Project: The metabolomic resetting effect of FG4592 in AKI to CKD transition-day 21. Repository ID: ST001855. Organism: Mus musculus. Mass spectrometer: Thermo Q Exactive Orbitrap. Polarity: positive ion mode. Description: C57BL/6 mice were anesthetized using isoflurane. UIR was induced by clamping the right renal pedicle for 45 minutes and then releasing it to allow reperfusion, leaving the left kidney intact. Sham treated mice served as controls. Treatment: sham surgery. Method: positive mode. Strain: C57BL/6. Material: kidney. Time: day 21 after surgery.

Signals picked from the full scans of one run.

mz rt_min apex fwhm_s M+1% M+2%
197.0 1.19 1.1e6 8 - -
147.0 1.19 1.0e6 6 - -
142.0 1.19 1.0e6 8 - -
365.1 1.19 9.9e5 6 - -
304.1 1.19 9.9e5 8 - -
162.0 1.19 9.8e5 6 - -
85.0 1.19 9.8e5 6 - -
347.1 1.19 9.6e5 6 20 -
425.0 1.19 9.4e5 5 - -
114.6 1.19 8.5e5 5 - -
161.0 1.19 8.2e5 6 - -
289.0 1.19 8.2e5 5 - -
214.0 1.19 8.2e5 5 - -
288.0 1.19 7.9e5 5 - -
92.5 1.19 7.9e5 8 - -
305.0 1.19 7.9e5 5 - -
101.0 1.19 7.8e5 5 - -
139.0 1.19 7.7e5 6 - -
282.0 1.19 6.9e5 8 - -
96.5 1.19 6.6e5 5 - -
88.0 1.19 6.6e5 6 - -
89.0 1.19 6.4e5 6 - -
303.2 1.19 6.2e5 4 - -
202.0 1.19 6.0e5 5 - -
116.0 1.19 5.6e5 5 - -
92.5 1.19 5.5e5 8 - -
231.0 1.19 5.2e5 9 - -
204.1 1.19 4.8e5 5 - -
92.0 1.19 4.5e5 5 - -
115.0 1.19 4.5e5 6 - -
196.0 1.19 4.3e5 6 - -
160.0 1.19 4.1e5 8 - -
165.0 1.19 3.7e5 6 - -
87.0 1.22 3.9e6 4 - -
145.0 1.22 3.3e6 10 - -
132.1 1.22 2.6e6 8 - -
111.0 1.22 2.5e6 5 - -
170.0 1.22 2.4e6 5 - -
235.2 1.22 2.0e6 4 - -
103.0 1.22 1.7e6 6 - -
150.0 1.22 1.0e6 6 - -
168.0 1.22 8.1e5 5 - -
142.0 1.22 7.8e5 6 - -
255.9 1.22 7.6e5 6 - -
170.0 1.22 7.4e5 6 - -
272.9 1.22 7.4e5 8 - -
273.9 1.22 6.3e5 6 - -
304.1 1.22 6.1e5 5 - -
248.0 1.22 5.3e5 5 - -
283.9 1.22 5.2e5 8 - -
136.1 1.22 4.9e5 9 - -
187.0 1.22 4.9e5 5 - -
312.0 1.22 4.5e5 17 - -
135.0 1.22 4.3e5 10 - -
85.0 1.22 3.6e5 12 - -
168.0 1.22 3.5e5 9 - -
298.2 1.22 3.3e5 6 - -
388.2 1.22 3.0e5 6 - -
89.5 1.22 2.8e5 6 - -
93.1 1.24 4.8e5 9 - -
168.4 1.24 2.9e5 5 - -
115.1 1.26 3.0e6 5 - -
132.1 1.26 2.7e6 7 - -
215.1 1.26 2.6e6 4 - -
137.6 1.26 2.3e6 6 - -
104.1 1.26 2.2e6 13 - -
215.1 1.26 2.1e6 5 - -
113.0 1.26 1.4e6 4 - -
199.2 1.26 1.2e6 6 - -
84.0 1.26 1.1e6 10 - -
201.1 1.26 9.4e5 5 - -
114.1 1.26 9.4e5 5 - -
136.1 1.26 9.4e5 5 - -
325.1 1.26 8.9e5 7 - -
107.0 1.26 7.8e5 8 - -
429.1 1.26 7.5e5 6 - -
158.1 1.26 5.7e5 6 - -
204.1 1.26 5.5e5 4 - -
224.1 1.26 5.5e5 10 - -
83.0 1.26 5.2e5 6 - -
119.1 1.26 4.0e5 10 - -
98.1 1.26 3.9e5 8 - -
138.1 1.26 3.8e5 4 - -
167.1 1.26 3.8e5 5 - -
276.2 1.26 3.7e5 4 - -
139.1 1.26 3.1e5 13 - -
121.1 1.26 3.0e5 5 - -
234.2 1.26 2.9e5 6 - -
217.2 1.26 2.8e5 6 - -
143.1 1.26 2.5e5 18 - -
217.1 1.26 2.5e5 10 - -
84.1 1.28 3.4e6 5 - -
325.2 1.28 2.8e6 5 - -
185.1 1.28 2.4e6 11 - -
146.1 1.28 2.2e6 5 - -
161.1 1.28 9.6e5 7 - -
201.1 1.28 6.7e5 8 - -
112.1 1.28 4.9e5 12 - -
136.0 1.28 4.2e5 14 - -
111.1 1.28 3.5e5 10 - -
257.1 1.28 2.1e5 7 - -
159.0 1.30 3.0e6 8 - -
309.2 1.30 2.9e6 6 26 -
178.1 1.30 2.7e6 8 - -
193.0 1.30 2.3e6 4 - -
239.2 1.30 2.2e6 4 - -
207.1 1.30 1.7e6 4 - -
313.1 1.30 1.5e6 7 - -
145.1 1.30 1.3e6 4 - -
140.1 1.30 1.3e6 10 - -
223.1 1.30 7.9e5 11 - -
249.1 1.30 4.9e5 6 - -
345.0 1.30 4.4e5 4 - -
205.2 1.32 2.0e6 8 - -
359.0 1.32 1.8e6 6 - -
223.0 1.32 1.7e6 6 - -
275.0 1.32 1.6e6 4 - -
115.1 1.32 1.2e6 8 - -
395.0 1.32 1.2e6 4 - -
185.1 1.32 1.1e6 10 - -
156.0 1.32 9.0e5 10 - -
336.0 1.32 4.6e5 7 - -
397.0 1.32 3.7e5 8 - -
375.0 1.32 2.3e5 7 - -
124.9 1.35 3.3e6 5 - -
362.9 1.35 2.7e6 6 - -
216.0 1.35 2.5e6 7 - -
200.0 1.35 2.2e6 9 - -
244.9 1.35 2.1e6 5 - -
295.0 1.35 1.6e6 9 - -
750.9 1.35 1.5e6 9 - -
255.1 1.35 6.7e5 7 - -
138.0 1.35 6.4e5 9 - -
532.9 1.35 3.8e5 7 - -
342.2 1.35 3.6e5 7 - -
109.0 1.35 3.2e5 23 - -
154.1 1.37 3.7e6 5 - -
149.0 1.37 3.6e6 9 - -
342.9 1.37 2.8e6 5 - -
121.1 1.37 2.8e6 8 - -
206.9 1.37 1.9e6 4 - -
290.8 1.37 1.7e6 4 - -
265.0 1.37 9.4e5 5 - -
188.2 1.37 8.9e5 8 - -
184.1 1.37 8.9e5 5 - -
157.1 1.37 8.9e5 5 - -
221.1 1.37 8.1e5 8 - -
232.0 1.37 7.6e5 8 - -
212.1 1.37 7.5e5 5 - -
368.0 1.37 6.9e5 8 25 -
646.9 1.37 6.6e5 9 - -
344.9 1.37 6.2e5 5 - -
292.9 1.37 4.1e5 8 - -
191.1 1.37 3.8e5 8 - -
218.1 1.37 3.5e5 11 - -
436.0 1.37 2.7e5 10 - -
361.0 1.37 2.4e5 5 - -
166.0 1.39 3.5e6 5 - -
127.0 1.39 1.3e6 5 - -
246.1 1.39 1.2e6 6 - -
212.1 1.39 1.2e6 4 - -
157.1 1.39 1.1e6 9 - -
132.1 1.39 1.1e6 5 - -
121.1 1.39 1.1e6 6 - -
152.0 1.39 9.7e5 10 - -
307.2 1.41 3.7e6 4 - -
279.0 1.41 3.4e6 4 - -
219.1 1.41 3.2e6 4 - -
223.1 1.41 3.0e6 6 - -
171.0 1.41 2.8e6 9 - -
298.1 1.41 2.8e6 5 - -
169.1 1.41 2.4e6 5 - -
285.1 1.41 2.4e6 5 - -
272.0 1.41 2.4e6 5 - -
319.2 1.41 2.0e6 5 - -
127.0 1.41 1.9e6 5 - -
206.1 1.41 1.8e6 6 - -
185.0 1.41 1.6e6 6 - -
219.0 1.41 1.4e6 6 - -
249.1 1.41 1.3e6 5 - -
114.1 1.41 1.0e6 4 - -
87.1 1.41 1.0e6 4 - -
205.1 1.41 6.6e5 8 - -
269.1 1.41 6.0e5 6 - -
173.1 1.41 3.6e5 11 - -
420.0 1.41 3.5e5 9 - -
231.1 1.43 3.6e6 6 28 -
376.0 1.43 2.6e6 3 - -
127.0 1.43 2.4e6 3 - -
201.1 1.43 2.2e6 5 25 -
523.0 1.43 2.2e6 5 - -
158.1 1.43 1.6e6 7 - -
173.1 1.43 1.5e6 3 - -
277.1 1.43 1.3e6 7 - -
216.1 1.43 1.2e6 5 - -
517.1 1.43 1.1e6 5 - -
101.1 1.43 9.3e5 11 - -
174.1 1.43 8.3e5 4 - -
261.1 1.43 8.0e5 7 - -
147.1 1.43 7.8e5 6 - -
